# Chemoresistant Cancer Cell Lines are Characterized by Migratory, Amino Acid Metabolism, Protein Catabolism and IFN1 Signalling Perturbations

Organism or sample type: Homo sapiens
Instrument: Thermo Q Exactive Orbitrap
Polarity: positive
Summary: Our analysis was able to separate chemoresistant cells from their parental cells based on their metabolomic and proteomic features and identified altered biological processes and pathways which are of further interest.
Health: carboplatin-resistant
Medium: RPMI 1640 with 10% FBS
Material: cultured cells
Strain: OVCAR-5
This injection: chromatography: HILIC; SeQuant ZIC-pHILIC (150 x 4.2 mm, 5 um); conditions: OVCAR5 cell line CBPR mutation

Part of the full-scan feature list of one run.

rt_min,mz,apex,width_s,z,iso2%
12.93,182.109,7.2e5,6,-,-
12.95,220.064,1.6e6,14,-,-
12.95,175.119,8.9e5,18,-,-
12.96,255.101,1.5e6,11,-,-
12.98,278.106,9.1e5,17,-,-
12.98,855.836,8.2e5,16,-,-
12.98,212.122,6.7e5,15,-,-
12.98,356.279,5.9e5,25,-,-
12.99,144.992,3.2e6,71,-,-
12.99,112.087,3.2e6,74,-,-
12.99,144.994,3.1e6,75,-,-
12.99,238.915,1.5e6,57,-,-
12.99,332.561,7.1e5,10,-,-
12.99,350.120,6.9e5,23,-,-
12.99,178.123,6.9e5,43,-,-
13.01,215.035,8.3e5,30,-,-
13.01,423.183,7.6e5,13,-,-
13.01,500.713,7.2e5,33,-,-
13.01,241.129,6.7e5,9,-,-
13.02,290.209,2.4e6,18,-,-
13.02,277.089,2.3e6,14,-,-
13.02,247.058,2.2e6,12,-,-
13.02,242.880,1.1e6,24,-,-
13.02,343.234,8.6e5,20,-,-
13.04,144.973,2.8e6,54,-,-
13.04,123.964,2.6e6,60,-,-
13.04,281.820,1.9e6,42,-,-
13.04,196.884,1.8e6,46,-,-
13.04,276.196,1.4e6,75,-,-
13.04,244.878,1.3e6,44,-,-
13.04,144.938,1.2e6,57,-,-
13.04,333.811,8.0e5,22,-,-
13.04,269.040,7.7e5,13,-,-
13.04,340.217,7.0e5,26,-,-
13.04,156.102,6.9e5,13,-,-
13.04,855.739,6.5e5,11,-,-
13.04,272.134,6.4e5,11,-,-
13.04,146.933,5.7e5,45,-,-
13.05,191.103,2.0e6,15,-,-
13.05,145.007,8.6e5,14,-,-
13.05,250.119,7.4e5,8,-,-
13.05,488.177,7.1e5,19,-,-
13.05,209.915,5.7e5,18,-,-
13.07,618.222,8.1e5,10,-,-
13.07,138.055,6.0e5,9,-,-
13.08,146.990,1.5e6,51,-,-
13.08,422.106,1.1e6,16,-,-
13.08,222.097,1.0e6,14,-,-
13.08,131.962,9.7e5,29,-,-
13.08,216.087,6.0e5,11,-,-
13.10,218.077,5.7e5,9,-,-
13.11,144.963,1.7e6,13,-,-
13.13,617.219,2.4e6,15,-,-
13.13,144.967,1.8e6,6,-,-
13.13,162.985,1.8e6,47,-,-
13.13,259.092,1.5e6,13,-,-
13.13,212.129,7.4e5,16,-,-
13.15,366.139,6.2e5,15,-,-
13.15,227.187,5.6e5,9,-,-
13.16,401.177,2.2e6,16,-,-
13.16,233.063,1.9e6,16,-,-
13.16,233.891,5.4e5,7,-,-
13.16,170.058,5.4e5,16,-,-
13.18,144.970,3.1e6,104,-,-
13.18,144.998,2.0e6,56,-,-
13.18,121.958,1.2e6,63,-,-
13.18,146.996,9.7e5,27,-,-
13.18,203.103,8.5e5,11,-,-
13.19,951.153,1.0e6,11,-,-
13.19,175.119,8.3e5,18,-,-
13.19,228.108,7.5e5,14,-,-
13.19,90.091,6.7e5,50,-,-
13.19,372.751,6.1e5,20,-,-
13.21,333.570,1.6e6,5,-,-
13.21,290.128,1.4e6,19,-,-
13.21,156.077,9.3e5,51,-,-
13.21,333.811,7.1e5,19,-,-
13.21,405.191,6.0e5,13,-,-
13.21,444.151,6.0e5,5,-,-
13.22,600.405,6.7e5,28,-,-
13.22,125.954,6.7e5,41,-,-
13.24,210.899,1.1e6,66,-,-
13.25,144.960,1.9e6,16,-,-
13.25,377.141,1.1e6,15,-,-
13.25,166.980,8.3e5,51,-,-
13.27,149.027,2.3e6,14,-,-
13.27,667.135,1.1e6,14,-,-
13.27,331.254,1.1e6,9,-,-
13.27,147.000,8.6e5,7,-,-
13.27,181.008,8.5e5,10,-,-
13.27,212.056,6.6e5,6,-,-
13.27,194.049,6.2e5,15,-,-
13.27,868.366,5.5e5,12,-,-
13.28,130.086,1.1e6,17,-,-
13.30,145.003,2.4e6,11,-,-
13.30,144.963,2.4e6,17,-,-
13.30,417.774,1.5e6,34,-,-
13.30,147.003,1.1e6,15,-,-
13.30,146.962,1.0e6,36,-,-
13.30,688.113,7.4e5,16,-,-
